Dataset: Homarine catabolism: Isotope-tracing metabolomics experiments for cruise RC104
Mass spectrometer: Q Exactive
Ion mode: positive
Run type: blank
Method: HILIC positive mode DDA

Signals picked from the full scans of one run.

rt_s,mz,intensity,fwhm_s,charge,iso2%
1318,196.975,7.7e3,37,-,-
1318,245.020,7.5e3,20,-,-
1320,142.048,1.8e4,19,-,-
1320,418.952,1.1e4,169,-,-
1320,115.095,1.1e4,245,-,-
1320,214.936,9.2e3,16,-,-
1320,105.074,7.8e3,22,-,-
1321,123.394,1.3e4,18,-,-
1321,286.985,9.2e3,12,-,-
1321,359.138,8.0e3,19,-,-
1321,327.943,5.7e3,7,-,-
1322,122.688,1.5e4,29,-,-
1322,224.987,1.1e4,258,-,-
1322,213.281,8.4e3,41,-,-
1322,256.263,7.5e3,24,-,-
1322,163.524,7.0e3,30,-,-
1323,178.963,9.0e3,18,-,-
1323,289.958,6.7e3,11,-,-
1323,164.612,6.6e3,51,-,-
1325,295.978,1.0e4,30,-,-
1325,149.060,8.4e3,24,-,-
1325,244.023,7.2e3,15,-,-
1326,268.977,9.2e3,22,-,-
1326,642.888,5.9e3,9,-,-
1326,101.079,5.8e3,18,-,-
1328,123.015,1.2e4,26,-,-
1328,319.114,1.0e4,105,-,-
1328,125.107,8.8e3,44,-,-
1328,73.078,8.8e3,18,-,-
1328,234.185,8.3e3,25,-,-
1328,118.123,7.7e3,21,-,-
1328,142.996,7.2e3,26,-,-
1328,495.882,7.0e3,10,-,-
1328,339.345,6.9e3,25,-,-
1328,749.829,6.4e3,16,-,-
1328,253.961,6.1e3,9,-,-
1328,122.913,6.0e3,9,-,-
1328,332.279,5.9e3,11,-,-
1329,151.131,8.2e3,15,-,-
1329,181.163,7.2e3,26,-,-
1329,178.082,7.0e3,9,-,-
1329,257.962,6.7e3,11,-,-
1329,188.923,6.3e3,10,-,-
1331,147.092,8.8e3,105,-,-
1331,117.102,8.3e3,17,-,-
1331,344.955,8.2e3,14,-,-
1332,331.010,1.1e4,25,-,-
1332,123.066,9.1e3,42,-,-
1332,117.139,7.5e3,16,-,-
1332,191.957,7.4e3,39,-,-
1332,229.199,6.8e3,21,-,-
1332,214.902,6.7e3,41,-,-
1332,144.043,6.5e3,15,-,-
1332,226.024,6.3e3,16,-,-
1333,121.973,6.6e3,11,-,-
1335,116.127,2.7e4,491,-,-
1335,166.073,1.0e4,20,-,-
1335,214.971,8.2e3,26,-,-
1335,124.097,8.0e3,22,-,-
1335,374.962,7.6e3,19,-,-
1335,200.005,6.2e3,26,-,-
1335,122.970,6.0e3,25,-,-
1336,197.972,9.5e3,146,-,-
1336,125.047,8.6e3,26,-,-
1336,280.002,7.4e3,11,-,-
1336,110.060,6.9e3,29,-,-
1336,123.010,5.8e3,7,-,-
1336,98.985,5.7e3,25,-,-
1336,123.685,5.6e3,15,-,-
1336,73.040,5.5e3,17,-,-
1337,198.009,3.3e4,25,-,-
1337,115.060,8.4e3,30,-,-
1337,95.019,8.2e3,54,-,-
1337,200.045,7.1e3,15,-,-
1339,261.946,1.2e4,19,-,-
1339,186.185,9.1e3,62,-,-
1339,512.895,8.6e3,10,-,-
1339,747.831,8.0e3,15,-,-
1339,203.006,7.1e3,22,-,-
1339,518.892,6.0e3,12,-,-
1340,83.039,1.2e4,37,-,-
1340,280.999,1.0e4,16,-,-
1340,262.049,5.7e3,23,-,-
1341,123.394,1.4e4,18,-,-
1341,197.017,1.1e4,38,-,-
1341,201.001,9.1e3,19,-,-
1341,226.180,8.8e3,34,-,-
1341,242.996,8.2e3,25,-,-
1341,99.092,7.6e3,36,-,-
1341,170.096,6.3e3,11,-,-
1341,344.955,6.2e3,5,-,-
1341,241.982,5.8e3,12,-,-
1341,375.116,5.7e3,16,-,-
1344,434.929,1.1e4,59,-,-
1344,499.952,1.0e4,10,-,-
1344,184.037,8.9e3,16,-,-
1344,180.997,7.1e3,51,-,-
1344,253.961,5.8e3,11,-,-
1345,103.551,9.6e3,25,-,-
1345,289.984,9.0e3,36,-,-
1345,102.067,8.4e3,12,-,-
1345,200.034,7.8e3,12,-,-
1345,648.884,6.6e3,52,-,-
1345,141.022,6.6e3,8,-,-
1345,249.980,6.0e3,12,-,-
1345,128.107,5.9e3,7,-,-
1347,255.962,1.3e4,89,-,-
1347,75.094,9.7e3,71,-,-
1347,308.957,8.1e3,19,-,-
1347,237.954,7.4e3,14,-,-
1348,142.048,1.9e4,26,-,-
1348,232.114,7.4e3,25,-,-
1348,132.149,7.1e3,33,-,-
1350,283.954,8.2e3,63,-,-
1351,100.051,1.2e4,82,-,-
1351,109.076,8.1e3,42,-,-
1351,300.965,7.1e3,15,-,-
1351,175.990,7.0e3,18,-,-
1353,222.952,1.1e4,88,-,-
1353,234.185,8.4e3,15,-,-
1353,95.019,7.6e3,25,-,-
1353,354.977,7.1e3,12,-,-
1353,558.917,6.9e3,18,-,-
1353,109.101,6.5e3,18,-,-
1354,112.076,1.3e4,83,-,-
1354,524.896,1.0e4,51,-,-
1354,252.144,7.4e3,26,-,-
1354,244.023,6.9e3,26,-,-
1355,229.072,9.9e3,65,-,-
1355,198.001,9.0e3,70,-,-
1355,315.998,8.3e3,5,-,-
1356,84.058,1.1e4,43,-,-
1356,241.010,1.0e4,47,-,-
1356,512.895,8.7e3,15,-,-
1356,157.133,6.0e3,11,-,-
1358,226.180,1.9e4,11,-,-
1358,244.190,1.4e4,11,-,-
1358,123.394,1.3e4,20,-,-
1358,163.524,9.1e3,14,-,-
1358,151.131,7.9e3,24,-,-
1358,186.054,7.1e3,21,-,-
1358,193.133,6.0e3,11,-,-
1359,90.055,9.1e3,37,-,-
1361,165.051,1.1e4,11,-,-
1361,101.108,9.9e3,36,-,-
1361,226.053,9.3e3,60,-,-
1361,195.088,7.0e3,18,-,-
1361,184.037,6.8e3,20,-,-
1362,105.045,1.3e4,79,-,-
1362,502.914,1.0e4,37,-,-
1362,184.032,7.4e3,23,-,-
1364,156.982,2.9e4,11,-,-
1364,145.019,1.0e4,55,-,-
1364,89.060,9.5e3,145,-,-
1365,319.115,1.5e4,13,-,-
1365,199.996,1.1e4,74,-,-
1365,261.946,1.0e4,31,-,-
1365,499.951,9.0e3,10,-,-
1365,174.993,7.8e3,10,-,-
1365,224.055,7.3e3,10,-,-
1365,119.995,6.9e3,11,-,-
1365,202.039,6.4e3,11,-,-
1365,73.078,6.3e3,8,-,-
1365,324.968,6.3e3,14,-,-
1366,426.948,9.5e3,10,-,-
1366,213.281,7.9e3,14,-,-
1366,140.082,5.8e3,24,-,-
1368,100.040,1.2e4,60,-,-
1368,73.077,9.8e3,40,-,-
1368,197.972,9.0e3,8,-,-
1368,353.981,8.2e3,14,-,-
1369,105.074,6.3e3,15,-,-
1370,77.039,1.8e4,29,-,-
1370,96.045,1.3e4,73,-,-
1370,74.033,7.9e3,33,-,-
1370,200.045,7.4e3,14,-,-
1370,123.706,6.1e3,12,-,-
1372,223.050,1.1e4,74,-,-
1372,254.999,1.1e4,52,-,-
1372,332.279,1.0e4,44,-,-
1372,74.531,1.0e4,31,-,-
1372,178.082,7.5e3,13,-,-
1372,241.022,7.4e3,21,-,-
1372,375.116,6.7e3,19,-,-
1372,123.055,6.0e3,8,-,-
1373,153.051,9.5e3,150,-,-
1373,260.997,7.3e3,11,-,-
1373,125.082,6.4e3,9,-,-
1373,175.053,6.1e3,13,-,-
1375,239.985,3.6e4,492,-,-
1375,106.038,1.2e4,38,-,-
1375,123.065,1.2e4,32,-,-
1376,254.965,9.2e3,62,-,-
1376,664.862,8.8e3,10,-,-
1377,161.050,1.7e4,96,-,-
1377,256.975,8.7e3,25,-,-
1377,286.985,8.6e3,33,-,-
1377,525.893,7.7e3,11,-,-
1377,184.032,7.1e3,11,-,-
1377,329.978,7.1e3,8,-,-
